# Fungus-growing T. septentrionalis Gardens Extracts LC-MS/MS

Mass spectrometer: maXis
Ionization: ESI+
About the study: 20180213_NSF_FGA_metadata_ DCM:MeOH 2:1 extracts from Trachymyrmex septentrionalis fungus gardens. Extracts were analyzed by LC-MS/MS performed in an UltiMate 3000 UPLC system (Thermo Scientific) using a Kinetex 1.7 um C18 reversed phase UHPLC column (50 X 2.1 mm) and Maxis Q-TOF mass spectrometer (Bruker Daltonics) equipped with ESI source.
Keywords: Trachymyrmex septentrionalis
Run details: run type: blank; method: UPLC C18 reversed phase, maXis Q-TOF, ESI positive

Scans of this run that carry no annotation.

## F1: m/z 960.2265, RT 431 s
960.2262 100
554.0084 16
375.9587 14
309.2927 14
240.0846 11
766.9563 11
747.3611 10
150.1434 10
156.0880 10
702.3525 10
469.2980 9
491.7842 9
325.1688 9
422.2587 9

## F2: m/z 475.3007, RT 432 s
251.0482 100
363.1720 72
307.1092 39
364.1721 19
308.1130 19
147.1157 16
163.9171 15
252.0597 13
262.1637 11
125.0857 9
269.0542 9
339.2148 8
186.1079 7
178.9458 7

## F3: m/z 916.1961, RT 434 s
916.2009 100
267.1059 17
554.0198 15
549.4955 14
540.2844 14
568.3701 13
873.5369 13
209.1326 13
212.0594 12
721.0588 12
185.0799 11
780.2532 11
157.9433 10
525.8703 10

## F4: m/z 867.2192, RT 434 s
554.0084 100
867.2138 51
555.0145 24
103.0719 24
155.0662 13
100.0695 11
271.1502 10
224.0098 10
133.0804 10
843.4695 10
351.2750 9
642.0488 9
851.2072 8
774.3738 8

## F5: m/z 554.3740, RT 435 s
554.3721 100
551.6252 46
128.9471 23
263.1342 22
262.0428 20
189.9653 20
394.1763 17
514.8639 17
175.1235 16
411.9684 15
171.0289 15
550.6392 12
331.3031 12
543.7651 12

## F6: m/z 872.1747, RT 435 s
872.1701 100
185.0787 13
244.1335 11
527.1105 9
112.0403 9
184.0681 9
113.9862 9
152.9854 9
815.5511 8
771.4457 8
185.0976 8
200.1044 8
169.0810 8
146.9895 7

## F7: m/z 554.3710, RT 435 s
554.3680 100
551.6282 31
552.6572 12
201.0410 11
273.1637 11
317.3080 9
161.0163 9
292.2383 9
487.2329 9
376.7987 8
386.1263 8
535.3484 8
255.9739 7
258.0296 7

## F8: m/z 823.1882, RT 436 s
554.0040 100
555.0119 34
130.0680 16
156.0783 14
191.1076 14
149.0974 12
352.3155 12
184.0734 11
441.9960 11
555.0724 11
553.9485 10
604.1601 9
168.9903 9
300.9820 9

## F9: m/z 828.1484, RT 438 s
200.1036 100
273.1313 61
497.3542 59
223.8882 57
202.0861 56
213.1154 56
401.0296 53
472.8412 48
719.4635 48
825.4715 45
287.1613 43
826.3422 43
273.1005 43
141.0607 40

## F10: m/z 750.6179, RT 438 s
750.6201 100
97.1019 12
697.2175 12
199.0009 11
184.0696 11
164.0014 11
573.4764 11
417.3126 10
417.1947 10
587.2344 10
184.9532 10
463.2393 9
313.1784 9
461.0439 9

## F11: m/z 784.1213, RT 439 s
784.1174 100
184.0749 66
185.0802 34
286.1668 25
229.1071 15
111.0410 15
207.9999 9
125.0629 8
112.0480 8
214.1154 8
699.5526 7
159.0644 7
126.0663 7
187.0976 7

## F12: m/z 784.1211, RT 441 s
184.0746 100
185.0803 28
784.1271 22
131.0880 8
247.0923 7
295.9719 7
581.3871 7
279.2278 7
203.0044 6
286.1593 6
545.4184 6
736.5907 6
124.9833 6
668.9943 6
